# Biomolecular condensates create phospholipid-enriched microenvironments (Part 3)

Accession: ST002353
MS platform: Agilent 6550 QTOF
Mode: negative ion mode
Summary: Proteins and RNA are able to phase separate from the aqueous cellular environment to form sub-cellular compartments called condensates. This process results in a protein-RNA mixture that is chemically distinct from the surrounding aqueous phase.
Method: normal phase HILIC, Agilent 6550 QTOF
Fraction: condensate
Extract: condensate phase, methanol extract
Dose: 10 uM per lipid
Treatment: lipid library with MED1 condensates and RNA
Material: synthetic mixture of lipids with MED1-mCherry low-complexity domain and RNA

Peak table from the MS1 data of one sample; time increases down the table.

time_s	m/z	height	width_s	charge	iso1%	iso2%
1572	88.988	6.2e3	9	-	-	-
1573	376.986	6.5e3	29	-	-	-
1574	289.031	8.5e3	38	-	-	-
1574	343.004	7.2e3	22	-	-	-
1574	131.944	6.2e3	26	-	-	-
1575	957.183	1.3e4	64	-	-	-
1575	179.016	9.5e3	28	-	-	-
1575	259.002	8.0e3	42	-	-	-
1575	249.036	7.9e3	16	-	-	-
1575	281.155	6.5e3	7	-	-	-
1576	633.186	1.3e4	88	-	-	-
1576	383.206	1.1e4	104	-	-	-
1577	208.032	9.2e3	52	-	-	-
1577	230.988	8.6e3	50	-	-	-
1577	955.223	7.8e3	32	-	-	-
1578	192.034	3.0e4	80	-	-	-
1578	158.940	9.2e3	71	-	-	-
1578	650.103	6.3e3	7	-	-	-
1579	237.055	4.2e4	31	-	-	-
1579	235.161	1.2e4	135	-	-	-
1579	176.999	1.1e4	18	-	-	-
1579	102.006	8.8e3	51	-	-	-
1580	339.017	7.7e3	42	-	-	-
1581	141.092	1.3e4	108	-	-	-
1581	113.989	1.1e4	78	-	-	-
1581	275.056	1.1e4	99	-	-	-
1581	222.020	8.3e3	47	-	-	-
1583	157.060	7.5e3	33	-	-	-
1584	152.020	6.6e3	23	-	-	-
1585	641.152	1.9e4	154	-	-	-
1585	350.052	1.4e4	152	-	-	-
1586	34.968	8.7e3	40	-	-	-
1587	197.081	1.2e4	139	-	-	-
1587	235.133	9.0e3	63	-	-	-
1587	280.042	6.8e3	10	-	-	-
1587	387.083	6.7e3	15	-	-	-
1588	165.020	8.6e3	6	-	-	-
1588	281.039	8.2e3	21	-	-	-
1589	237.035	2.3e4	7	-	-	-
1589	209.154	1.0e4	99	-	-	-
1589	167.015	6.7e3	10	-	-	-
1590	289.217	1.0e4	34	-	-	-
1591	335.045	1.3e4	133	-	-	-
1591	254.995	7.9e3	33	-	-	-
1592	197.023	1.0e4	86	-	-	-
1593	115.004	8.6e3	43	-	-	-
1593	358.996	7.3e3	6	-	-	-
1594	176.999	1.0e4	11	-	-	-
1594	143.035	7.9e3	56	-	-	-
1595	248.040	9.3e3	57	-	-	-
1596	147.030	9.9e3	88	-	-	-
1596	276.168	9.9e3	68	-	-	-
1597	287.033	8.4e3	21	-	-	-
1598	237.036	2.2e4	8	-	-	-
1598	165.020	8.7e3	12	-	-	-
1598	351.041	8.6e3	15	-	-	-
1599	237.058	4.0e4	8	-	-	-
1599	326.991	1.2e4	94	-	-	-
1600	309.035	1.2e4	79	-	-	-
1600	431.091	7.4e3	39	-	-	-
1600	933.243	1.2e4	103	-	-	-
1600	103.039	8.0e3	7	-	-	-
1602	387.083	7.9e3	7	-	-	-
1604	259.079	9.2e3	52	-	-	-
1604	289.030	8.4e3	10	-	-	-
1604	254.995	8.0e3	7	-	-	-
1604	295.180	7.4e3	8	-	-	-
1605	303.054	1.4e4	138	-	-	-
1605	211.098	7.4e3	10	-	-	-
1607	145.049	1.8e4	9	-	-	-
1607	308.999	9.8e3	57	-	-	-
1607	196.026	9.6e3	81	-	-	-
1608	249.034	8.4e3	33	-	-	-
1609	259.079	8.0e3	7	-	-	-
1610	351.044	8.7e3	23	-	-	-
1612	231.049	1.2e4	139	-	-	-
1612	179.013	8.6e3	12	-	-	-
1612	158.940	8.4e3	7	-	-	-
1614	142.995	1.2e4	111	-	-	-
1614	161.020	8.6e3	62	-	-	-
1615	205.022	9.3e3	45	-	-	-
1617	102.006	7.9e3	6	-	-	-
1618	230.988	8.2e3	17	-	-	-
1619	129.092	1.4e4	150	-	-	-
1620	192.016	1.7e4	63	-	-	-
1620	464.115	9.6e3	70	-	-	-
1620	465.112	9.3e3	73	-	-	-
1620	431.091	8.1e3	10	-	-	-
1622	208.033	8.8e3	7	-	-	-
1623	421.105	9.4e3	80	-	-	-
1623	203.035	8.2e3	8	-	-	-
1624	406.095	9.0e3	73	-	-	-
1624	234.083	8.8e3	16	-	-	-
1625	347.004	9.6e3	80	-	-	-
1625	628.139	9.2e3	69	-	-	-
1626	420.110	8.9e3	66	-	-	-
1627	279.159	9.4e3	11	-	-	-
1628	202.999	9.5e3	71	-	-	-
1629	407.090	8.7e3	9	-	-	-
1630	341.009	1.2e4	151	-	-	-
1630	212.981	1.1e4	111	-	-	-
1631	207.010	1.0e4	83	-	-	-
1632	192.030	2.6e4	7	-	-	-
1633	192.016	1.7e4	12	-	-	-
1634	237.054	3.8e4	39	-	-	-
1635	326.991	1.0e4	9	-	-	-
1635	205.024	9.1e3	24	-	-	-
1636	237.036	2.3e4	19	-	-	-
1637	227.093	8.9e3	12	-	-	-
1638	942.211	9.9e3	66	-	-	-
1638	420.109	9.5e3	8	-	-	-
1638	308.194	8.9e3	11	-	-	-
1639	237.059	3.7e4	21	-	-	-
1639	202.999	9.8e3	13	-	-	-
1640	177.000	1.1e4	21	-	-	-
1640	326.995	1.1e4	21	-	-	-
1640	308.999	1.0e4	29	-	-	-
1640	196.026	9.0e3	7	-	-	-
1642	159.939	1.3e4	167	-	-	-
1644	132.014	1.1e4	102	-	-	-
1644	288.034	1.1e4	9	-	-	-
1646	132.036	1.1e4	95	-	-	-
1647	326.992	1.1e4	37	-	-	-
1648	157.088	1.1e4	138	-	-	-
1649	180.991	1.0e4	121	-	-	-
1649	164.041	9.4e3	11	-	-	-
1650	407.090	9.4e3	19	-	-	-
1650	309.035	9.2e3	8	-	-	-
1650	297.170	8.8e3	7	-	-	-
1651	942.213	9.2e3	9	-	-	-
1652	188.025	1.3e4	156	-	-	-
1654	192.034	2.7e4	45	-	-	-
1656	115.076	1.2e4	144	-	-	-
1656	636.085	1.1e4	106	-	-	-
1658	185.155	1.3e4	173	-	-	-
1658	145.014	1.0e4	5	-	-	-
1663	633.186	1.0e4	6	-	-	-
1664	1035.992	1.6e4	168	-	-	-
1664	176.999	1.1e4	20	-	-	-
1664	256.236	1.1e4	9	-	-	-
1664	202.999	9.6e3	14	-	-	-
1665	295.156	1.3e4	144	-	-	-
1665	294.984	1.1e4	145	-	-	-
1665	132.013	1.0e4	16	-	-	-
1667	192.016	1.6e4	28	-	-	-
1673	237.059	3.8e4	25	-	-	-
1674	115.040	1.0e4	10	-	-	-
1677	257.139	1.3e4	161	-	-	-
1677	275.057	1.0e4	12	-	-	-
1679	120.035	1.3e4	188	-	-	-
1681	256.236	1.2e4	17	-	-	-
1681	972.139	1.1e4	116	-	-	-
1687	237.054	3.7e4	20	-	-	-
1689	177.000	1.1e4	10	-	-	-
1689	141.092	1.1e4	14	-	-	-
1695	179.071	1.1e4	26	-	-	-
1696	192.016	1.6e4	33	-	-	-
1697	197.082	1.2e4	18	-	-	-
1697	972.139	1.2e4	11	-	-	-
1698	133.010	1.5e4	173	-	-	-
1705	349.056	1.2e4	13	-	-	-
1709	115.077	1.2e4	10	-	-	-
1711	303.055	1.2e4	14	-	-	-
1711	153.014	1.2e4	146	-	-	-
1713	141.092	1.1e4	13	-	-	-
1716	174.039	1.4e4	11	-	-	-
1716	231.050	1.2e4	9	-	-	-
1716	163.040	1.1e4	9	-	-	-
1721	972.139	1.2e4	19	-	-	-
1726	120.036	1.1e4	9	-	-	-
1728	237.035	2.1e4	26	-	-	-
